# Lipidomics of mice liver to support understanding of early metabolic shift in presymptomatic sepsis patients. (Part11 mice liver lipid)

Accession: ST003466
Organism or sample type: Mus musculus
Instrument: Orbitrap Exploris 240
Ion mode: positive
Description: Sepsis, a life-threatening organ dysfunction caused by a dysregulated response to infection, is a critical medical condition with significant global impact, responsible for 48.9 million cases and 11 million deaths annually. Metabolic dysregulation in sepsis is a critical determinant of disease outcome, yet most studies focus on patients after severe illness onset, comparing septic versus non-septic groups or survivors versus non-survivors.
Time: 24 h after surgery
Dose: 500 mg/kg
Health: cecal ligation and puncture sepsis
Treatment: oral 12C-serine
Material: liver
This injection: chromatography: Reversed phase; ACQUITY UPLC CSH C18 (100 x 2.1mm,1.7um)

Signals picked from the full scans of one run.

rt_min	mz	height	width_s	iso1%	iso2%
6.87	962.531	1.3e6	7	-	-
6.87	222.112	2.7e5	5	-	-
6.87	852.249	2.7e5	5	-	-
6.88	841.560	2.7e5	7	-	-
6.89	839.052	3.5e5	3	-	-
6.90	892.532	2.3e5	3	-	-
6.90	304.300	1.9e5	18	-	-
6.90	823.601	1.7e5	6	-	-
6.91	214.918	2.5e5	6	-	-
6.91	923.555	2.1e5	9	-	-
6.91	907.510	1.7e5	4	-	-
6.91	609.449	1.4e5	3	-	-
6.94	776.579	5.8e5	9	63	-
6.94	468.390	1.9e5	20	-	-
6.94	604.494	1.9e5	4	-	-
6.95	760.629	3.1e5	7	59	-
6.95	625.422	1.5e5	5	-	-
6.96	870.541	1.6e6	9	59	25
6.96	916.537	6.3e5	9	55	-
6.96	790.538	4.1e5	9	47	-
6.96	1016.541	2.3e5	11	-	-
6.96	236.168	2.2e5	20	-	-
6.96	350.254	2.0e5	16	-	-
6.96	512.415	1.9e5	18	-	-
6.96	500.749	1.9e5	8	-	-
6.96	743.538	1.7e5	5	-	-
6.96	804.490	1.6e5	15	-	-
6.97	890.638	3.6e5	7	-	-
6.97	795.573	3.3e5	7	-	-
6.97	984.525	2.9e5	9	63	-
6.97	765.063	2.3e5	5	-	-
6.97	853.537	1.9e5	6	77	-
6.97	737.641	1.9e5	8	-	-
6.97	905.666	1.7e5	7	-	-
6.97	920.558	1.7e5	6	-	-
6.97	245.100	1.6e5	15	-	-
6.97	436.271	1.5e5	9	-	-
6.97	528.410	1.5e5	16	-	-
6.97	540.448	1.4e5	16	-	-
6.97	208.400	1.4e5	7	-	-
6.98	300.145	5.1e5	22	-	-
6.98	371.240	5.0e5	13	-	-
6.98	922.555	4.0e5	9	-	-
6.98	988.547	3.3e5	9	61	-
6.98	782.072	2.6e5	7	-	-
6.98	939.543	2.4e5	9	45	-
6.98	792.090	1.8e5	9	-	-
6.98	424.364	1.7e5	10	-	-
6.98	855.518	1.6e5	7	-	-
6.98	283.175	1.5e5	14	-	-
6.98	208.143	1.4e5	6	-	-
6.99	858.526	1.4e6	8	54	-
6.99	874.491	8.0e5	7	53	-
6.99	896.474	4.6e5	6	40	-
6.99	864.527	2.3e5	7	79	-
6.99	208.149	1.8e5	9	-	-
6.99	331.248	1.5e5	10	-	-
6.99	596.223	1.5e5	8	-	-
6.99	805.621	1.4e5	5	-	-
7.00	880.506	3.6e5	8	52	-
7.00	435.770	2.5e5	9	-	-
7.00	990.465	1.4e5	5	-	-
7.01	906.507	1.8e5	7	-	-
7.01	964.463	1.6e5	11	-	-
7.02	792.592	4.4e5	7	52	-
7.02	729.590	4.2e5	9	45	-
7.02	752.522	3.7e5	9	49	-
7.03	714.507	9.5e5	8	-	-
7.04	730.534	1.4e5	11	-	-
7.06	282.905	2.7e5	18	-	-
7.07	715.510	3.8e5	8	46	-
7.07	350.892	1.9e5	18	-	-
7.07	774.565	1.8e5	11	-	-
7.08	702.507	2.7e5	9	51	-
7.08	662.232	1.8e5	5	-	-
7.09	288.922	2.4e5	18	-	-
7.09	225.132	1.4e5	16	-	-
7.12	884.493	3.0e5	5	-	-
7.12	438.379	2.2e5	19	-	-
7.13	667.174	1.8e5	4	49	-
7.13	800.323	1.7e5	6	-	-
7.14	772.291	6.3e5	6	69	69
7.14	816.505	5.7e5	7	61	-
7.14	888.514	3.0e5	6	45	-
7.14	733.488	2.6e5	5	-	-
7.14	852.501	2.1e5	5	-	-
7.14	628.195	1.9e5	18	-	-
7.14	752.028	1.6e5	3	-	-
7.14	812.497	1.5e5	4	-	-
7.14	743.545	1.4e5	5	-	-
7.15	228.105	2.3e5	18	-	-
7.15	916.506	2.1e5	4	-	-
7.15	952.482	1.9e5	5	-	-
7.15	470.369	1.4e5	17	-	-
7.17	865.643	2.5e5	5	-	-
7.17	242.121	2.4e5	19	-	-
7.17	777.233	2.1e5	6	-	-
7.17	760.199	1.8e5	3	-	-
7.17	452.395	1.8e5	18	-	-
7.18	510.488	4.5e5	4	-	-
7.19	770.510	1.5e6	5	43	-
7.19	797.587	4.4e5	4	-	-
7.19	931.529	4.3e5	3	-	-
7.21	925.513	1.5e6	7	62	-
7.21	822.526	1.0e6	4	-	-
7.22	866.525	9.3e5	3	-	-
7.27	792.518	1.7e6	7	-	-
7.27	838.616	1.6e6	10	-	-
7.27	227.449	1.5e6	8	-	-
7.27	740.522	1.3e6	10	-	-
7.30	794.060	1.4e6	10	-	-
7.33	801.544	1.4e6	3	73	-
7.33	704.524	1.4e6	12	-	-
7.33	822.526	1.4e6	7	-	-
7.33	794.563	1.2e6	3	-	-
7.35	818.568	1.3e6	6	61	-
7.36	728.523	1.2e6	5	-	-
7.36	836.544	6.2e5	8	-	-
7.37	866.523	9.6e5	7	-	-
7.39	818.060	5.4e5	5	-	-
7.40	224.128	1.2e6	12	-	-
7.41	915.542	4.4e5	5	-	-
7.41	331.248	1.9e5	3	-	-
7.44	371.240	4.2e5	6	-	-
7.45	388.394	1.1e6	14	-	-
7.46	892.539	7.3e5	5	61	-
7.46	828.490	6.6e5	4	-	-
7.46	360.362	4.8e5	5	-	-
7.46	898.553	4.7e5	6	-	-
7.47	722.554	1.0e6	3	-	-
7.47	749.533	9.5e5	7	-	-
7.47	914.530	6.4e5	3	-	-
7.48	834.525	6.8e5	3	-	-
7.50	863.564	1.7e6	6	-	-
7.50	836.607	1.1e6	4	-	-
7.50	536.504	7.2e5	5	-	-
7.51	798.530	1.5e6	4	-	-
7.55	227.452	1.6e6	8	-	-
7.61	838.565	1.5e6	3	-	-
7.62	399.264	1.5e6	5	-	-
7.64	778.234	1.5e6	4	-	-
7.66	1199.809	1.3e6	3	-	-
7.67	1161.850	1.6e6	3	-	-
7.67	1206.325	9.7e5	3	-	-
7.69	910.510	8.5e5	3	-	-
7.70	1195.336	1.2e6	3	108	-
7.70	1162.347	1.0e6	3	-	-
7.70	838.511	8.3e5	5	-	-
7.71	942.528	9.2e5	3	-	-
7.71	914.528	8.8e5	6	-	-
7.71	1184.336	8.0e5	3	-	-
7.71	1196.837	5.6e5	4	-	-
7.72	691.513	1.4e6	7	-	-
7.72	865.531	7.7e5	10	-	-
7.73	864.526	7.1e5	10	-	-
7.74	874.556	9.9e5	7	-	-
7.74	1195.838	9.3e5	7	-	-
7.74	1208.845	7.3e5	5	-	-
7.74	968.540	6.0e5	13	-	-
7.74	1174.353	3.9e5	4	-	-
7.76	940.544	7.3e5	14	-	-
7.77	891.545	7.7e5	14	-	-
7.77	783.070	7.3e5	8	-	-
7.77	955.755	6.8e5	6	60	-
7.78	950.800	1.1e6	8	63	-
7.78	717.588	9.0e5	10	-	-
7.78	875.559	5.8e5	12	-	-
7.78	978.831	4.6e5	5	-	-
7.78	371.241	3.9e5	4	-	-
7.80	807.067	9.5e5	7	-	-
7.80	842.569	6.8e5	8	-	-
7.81	868.538	1.3e6	14	43	-
7.81	933.776	1.2e6	5	48	-
7.81	796.079	9.9e5	8	-	-
7.81	892.542	5.4e5	12	-	-
7.81	808.502	4.4e5	7	-	-
7.82	769.018	4.1e5	7	-	-
7.82	718.596	3.6e5	7	-	-
7.82	440.358	3.0e5	5	-	-
7.83	816.553	1.6e6	8	56	-
7.83	411.770	8.6e5	10	-	-
7.83	759.998	7.7e5	9	-	-
7.83	779.477	7.6e5	9	-	-
7.84	795.572	1.1e6	8	-	-
7.84	824.472	9.1e5	8	-	-
7.84	599.504	8.9e5	7	42	-
7.84	1498.085	7.0e5	9	99	-
7.84	756.553	4.3e5	13	-	-
7.85	782.029	1.1e6	8	-	-
7.85	794.568	7.2e5	14	-	-
7.85	1151.791	5.4e5	6	-	-
7.85	1129.757	5.1e5	4	-	-
7.85	580.495	4.9e5	11	-	-
7.86	1162.774	6.5e5	5	-	-
7.86	846.457	6.4e5	10	54	-
7.88	805.554	3.1e5	8	-	-
7.89	842.635	4.4e5	6	-	-
7.89	815.616	3.1e5	4	-	-
7.90	720.553	1.7e6	8	44	-
7.90	828.550	1.9e5	8	-	-
